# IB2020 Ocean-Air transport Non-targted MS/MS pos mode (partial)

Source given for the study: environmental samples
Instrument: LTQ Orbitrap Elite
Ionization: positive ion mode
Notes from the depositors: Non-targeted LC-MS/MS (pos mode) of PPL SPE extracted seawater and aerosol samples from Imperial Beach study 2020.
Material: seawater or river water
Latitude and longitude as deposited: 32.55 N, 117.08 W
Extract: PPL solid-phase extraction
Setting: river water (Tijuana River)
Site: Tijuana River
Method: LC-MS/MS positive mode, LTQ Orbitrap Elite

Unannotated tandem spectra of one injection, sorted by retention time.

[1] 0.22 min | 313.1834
57.0695 (200), 69.0694 (24), 71.0851 (255), 85.1007 (247)
91.0538 (724), 95.0854 (40), 105.0694 (144), 119.0852 (67)
121.1004 (28), 131.0848 (24), 133.1008 (36), 145.1006 (25)
147.1160 (30), 159.0106 (177), 171.0105 (97), 177.0210 (109)
185.0264 (199), 185.0952 (51), 195.0464 (28), 199.0419 (102)
213.0567 (41), 225.1258 (25), 253.0853 (76), 253.1235 (36)
253.1579 (37), 267.1378 (37), 267.1740 (51), 271.1357 (46)
281.1549 (24), 285.1486 (48), 285.1825 (28), 295.0941 (26)
295.1319 (46), 295.1696 (116), 295.2034 (36), 313.1797 (999)

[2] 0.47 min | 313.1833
57.0695 (234), 71.0851 (266), 85.1007 (221), 91.0537 (719)
95.0850 (33), 97.1004 (28), 105.0692 (154), 109.1005 (35)
119.0849 (77), 121.1002 (28), 131.0842 (30), 133.1009 (53)
145.1006 (27), 147.1160 (32), 159.0105 (161), 161.1315 (27)
171.0105 (91), 177.0212 (103), 185.0261 (195), 185.0953 (57)
199.0420 (83), 213.0570 (47), 253.0863 (70), 253.1208 (26)
253.1579 (27), 253.1932 (28), 267.1392 (34), 267.1756 (45)
271.1345 (44), 285.1482 (49), 285.1833 (26), 295.0935 (33)
295.1324 (42), 295.1691 (113), 295.2031 (26), 313.1798 (999)

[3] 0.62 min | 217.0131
70.0648 (28), 84.0802 (32), 100.0238 (23), 100.0751 (179)
116.0700 (33), 126.0907 (29), 163.9856 (291), 172.0962 (38)
175.1431 (22), 181.9961 (394), 187.0014 (27), 193.9961 (468)
199.1436 (29), 212.0067 (999), 217.0127 (48)

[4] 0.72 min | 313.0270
163.0272 (28), 181.0380 (19), 207.0533 (77), 231.0533 (27)
233.0688 (567), 251.0794 (543), 274.0961 (15), 277.0975 (13)
313.0254 (999)

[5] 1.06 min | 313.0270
163.0274 (27), 181.0379 (15), 207.0536 (77), 231.0536 (33)
233.0691 (598), 234.0724 (19), 251.0797 (449), 252.0831 (14)
274.0955 (13), 313.0258 (999)

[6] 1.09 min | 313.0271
163.0274 (34), 181.0380 (18), 207.0536 (90), 231.0538 (41)
233.0692 (746), 234.0725 (56), 251.0797 (378), 252.0831 (29)
313.0259 (999)

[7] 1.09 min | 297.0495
122.0708 (30), 191.0760 (42), 217.0914 (999), 235.1021 (140)
297.0483 (672)

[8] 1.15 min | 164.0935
136.0753 (8), 140.0613 (9), 146.0596 (14), 147.0466 (6)
164.0926 (999)

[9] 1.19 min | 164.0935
136.0756 (12), 140.0615 (16), 146.0595 (18), 164.0927 (999)

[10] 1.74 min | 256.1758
85.0661 (28), 101.0611 (47), 101.0720 (173), 108.0453 (57)
126.0545 (121), 128.0706 (36), 151.0609 (34), 156.0108 (999)
178.0847 (21), 192.0630 (24), 196.0943 (49), 196.1067 (24)
210.0408 (28), 210.0721 (57), 210.1113 (218), 214.0639 (78)
220.0942 (33), 224.0991 (56), 228.0972 (27), 228.1408 (66)
238.0351 (45), 238.0676 (46), 238.0995 (76), 238.1160 (45)
238.1401 (51)

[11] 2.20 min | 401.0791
233.0691 (24), 277.0954 (69), 321.1214 (952), 322.1247 (116)
401.0780 (999)

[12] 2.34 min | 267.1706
72.0804 (112), 74.0596 (157), 91.0541 (18), 117.0539 (17)
120.0803 (52), 137.0591 (58), 166.0857 (251), 179.0699 (51)
207.0765 (17), 221.1276 (73), 249.0886 (28), 249.1230 (68)
250.1430 (826), 267.1711 (999)

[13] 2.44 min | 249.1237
67.8921 (12), 82.9709 (11), 142.9619 (11), 152.0220 (10)
189.0644 (10), 208.7933 (11), 222.1053 (10), 231.1118 (37)
249.1207 (999)

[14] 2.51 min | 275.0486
275.0479 (999), 275.1042 (28), 275.1447 (191)

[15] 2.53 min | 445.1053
277.0952 (20), 321.1215 (32), 365.1475 (619), 366.1509 (92)
445.1040 (999)

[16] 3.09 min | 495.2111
71.0522 (662), 86.0959 (546), 88.9412 (546), 110.1431 (524)
116.0915 (640), 120.0800 (586), 133.0856 (614), 144.0796 (999)
206.9995 (605), 232.1118 (640), 275.9878 (692), 393.7521 (623)
463.1726 (592)

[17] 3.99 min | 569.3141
569.3126 (999)

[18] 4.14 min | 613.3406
613.3379 (999)

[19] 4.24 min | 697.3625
222.1118 (5), 697.3591 (999)

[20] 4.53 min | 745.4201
745.4166 (999), 745.5836 (28)

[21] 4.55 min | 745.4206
745.4167 (999)

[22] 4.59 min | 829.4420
51.0772 (6), 57.0219 (6), 64.9492 (6), 75.9802 (6)
90.9714 (7), 95.9536 (6), 119.0923 (6), 120.1074 (6)
160.1311 (6), 161.9667 (6), 211.8429 (5), 227.1742 (7)
256.9051 (7), 357.3378 (6), 475.2205 (6), 521.4797 (6)
530.1829 (6), 562.8893 (6), 698.7864 (6), 718.2753 (6)
829.4373 (999)

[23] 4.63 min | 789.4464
789.4429 (999), 789.5670 (39), 789.6247 (32)

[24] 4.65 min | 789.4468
789.4423 (999)

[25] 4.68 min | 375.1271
303.1784 (8), 375.1270 (999)

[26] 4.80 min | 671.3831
671.3796 (999), 671.4785 (35), 671.5211 (28)

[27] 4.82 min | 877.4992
877.4946 (999), 877.7072 (27)

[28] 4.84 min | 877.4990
877.4941 (999), 877.6406 (29), 877.7070 (33)

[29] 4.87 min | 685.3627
685.3594 (999)

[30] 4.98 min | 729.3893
729.3853 (999)
